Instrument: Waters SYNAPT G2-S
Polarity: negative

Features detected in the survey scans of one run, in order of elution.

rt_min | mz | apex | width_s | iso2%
12.18 | 102.957 | 2.4e2 | 110 | -
12.18 | 153.973 | 2.3e2 | 145 | -
12.18 | 395.389 | 2.2e2 | 105 | -
12.18 | 384.161 | 2.0e2 | 84 | -
12.18 | 228.160 | 1.8e2 | 72 | -
12.18 | 287.222 | 1.6e2 | 34 | -
12.18 | 243.196 | 1.5e2 | 72 | -
12.18 | 738.485 | 1.3e2 | 35 | -
12.23 | 412.196 | 2.7e2 | 20 | -
12.23 | 295.183 | 2.4e2 | 107 | -
12.23 | 144.923 | 2.0e2 | 124 | -
12.23 | 817.511 | 2.0e2 | 44 | -
12.23 | 144.981 | 1.5e2 | 29 | -
12.28 | 408.187 | 1.9e2 | 32 | -
12.28 | 533.387 | 1.7e2 | 55 | -
12.28 | 323.163 | 1.7e2 | 35 | -
12.28 | 251.018 | 1.5e2 | 37 | -
12.28 | 179.881 | 1.2e2 | 38 | -
12.33 | 272.093 | 1.7e2 | 29 | -
12.33 | 294.135 | 1.4e2 | 26 | -
12.33 | 641.629 | 1.4e2 | 37 | -
12.33 | 202.030 | 1.3e2 | 43 | -
12.38 | 341.143 | 2.0e2 | 67 | -
12.38 | 217.110 | 1.9e2 | 49 | -
12.38 | 223.028 | 1.7e2 | 41 | -
12.38 | 571.350 | 1.7e2 | 37 | -
12.38 | 182.875 | 1.5e2 | 15 | -
12.43 | 344.134 | 2.5e2 | 44 | -
12.43 | 171.983 | 2.1e2 | 87 | -
12.43 | 229.089 | 2.0e2 | 66 | -
12.43 | 612.313 | 1.6e2 | 81 | -
12.43 | 143.988 | 1.6e2 | 93 | -
12.43 | 253.082 | 1.2e2 | 29 | -
12.43 | 737.558 | 1.2e2 | 35 | -
12.49 | 251.095 | 2.2e2 | 75 | -
12.49 | 287.186 | 1.9e2 | 58 | -
12.49 | 179.002 | 1.6e2 | 26 | -
12.49 | 124.041 | 1.6e2 | 87 | -
12.54 | 397.160 | 2.6e2 | 38 | -
12.54 | 806.415 | 2.1e2 | 90 | -
12.54 | 405.193 | 1.9e2 | 47 | -
12.54 | 329.195 | 1.6e2 | 75 | -
12.54 | 323.125 | 1.6e2 | 73 | -
12.54 | 171.102 | 1.5e2 | 55 | -
12.54 | 222.041 | 1.5e2 | 29 | -
12.54 | 209.094 | 1.4e2 | 29 | -
12.61 | 185.963 | 1.9e2 | 96 | -
12.61 | 469.284 | 1.8e2 | 90 | -
12.61 | 182.009 | 1.6e2 | 23 | -
12.61 | 243.180 | 1.0e2 | 26 | -
12.66 | 181.010 | 2.1e2 | 38 | -
12.66 | 280.967 | 1.8e2 | 14 | -
12.66 | 211.134 | 1.7e2 | 101 | -
12.66 | 337.169 | 1.7e2 | 76 | -
12.66 | 281.104 | 1.7e2 | 40 | -
12.66 | 251.165 | 1.4e2 | 26 | -
12.66 | 453.396 | 1.4e2 | 32 | -
12.72 | 183.009 | 2.7e2 | 24 | -
12.72 | 152.035 | 2.1e2 | 222 | -
12.72 | 443.302 | 1.6e2 | 32 | -
12.72 | 817.511 | 1.2e2 | 35 | -
12.77 | 215.128 | 2.0e2 | 32 | -
12.77 | 223.100 | 1.9e2 | 23 | -
12.77 | 311.223 | 1.8e2 | 38 | -
12.77 | 187.134 | 1.5e2 | 21 | -
12.77 | 190.888 | 1.3e2 | 32 | -
12.82 | 477.325 | 2.5e2 | 49 | -
12.82 | 1031.578 | 1.8e2 | 81 | -
12.82 | 385.165 | 1.5e2 | 32 | -
12.82 | 338.206 | 1.3e2 | 29 | -
12.82 | 327.165 | 1.3e2 | 21 | -
12.82 | 510.314 | 1.2e2 | 15 | -
12.87 | 275.092 | 2.4e2 | 26 | -
12.87 | 439.380 | 1.9e2 | 29 | -
12.87 | 68.996 | 1.7e2 | 43 | -
12.87 | 599.379 | 1.7e2 | 44 | -
12.87 | 514.324 | 1.5e2 | 46 | -
12.87 | 181.017 | 1.2e2 | 38 | -
12.87 | 951.680 | 1.2e2 | 35 | -
12.92 | 238.073 | 1.9e2 | 99 | -
12.92 | 611.564 | 1.3e2 | 26 | -
12.92 | 468.222 | 1.3e2 | 21 | -
12.97 | 245.085 | 1.6e2 | 34 | -
12.97 | 489.301 | 1.6e2 | 43 | -
13.02 | 223.120 | 1.8e2 | 40 | -
13.02 | 86.986 | 1.7e2 | 58 | -
13.02 | 181.053 | 1.7e2 | 17 | -
13.02 | 669.459 | 1.7e2 | 37 | -
13.20 | 169.087 | 2.0e2 | 29 | -
13.20 | 329.197 | 1.9e2 | 17 | -
13.20 | 292.986 | 1.8e2 | 70 | -
13.20 | 129.976 | 1.7e2 | 38 | -
13.20 | 409.146 | 1.6e2 | 20 | -
13.20 | 1031.584 | 1.2e2 | 23 | -
13.25 | 129.017 | 1.8e2 | 64 | -
13.25 | 354.218 | 1.6e2 | 35 | -
13.25 | 410.170 | 1.5e2 | 17 | -
13.35 | 337.183 | 2.8e2 | 75 | -
13.35 | 485.279 | 2.3e2 | 95 | -
13.35 | 179.002 | 2.1e2 | 26 | -
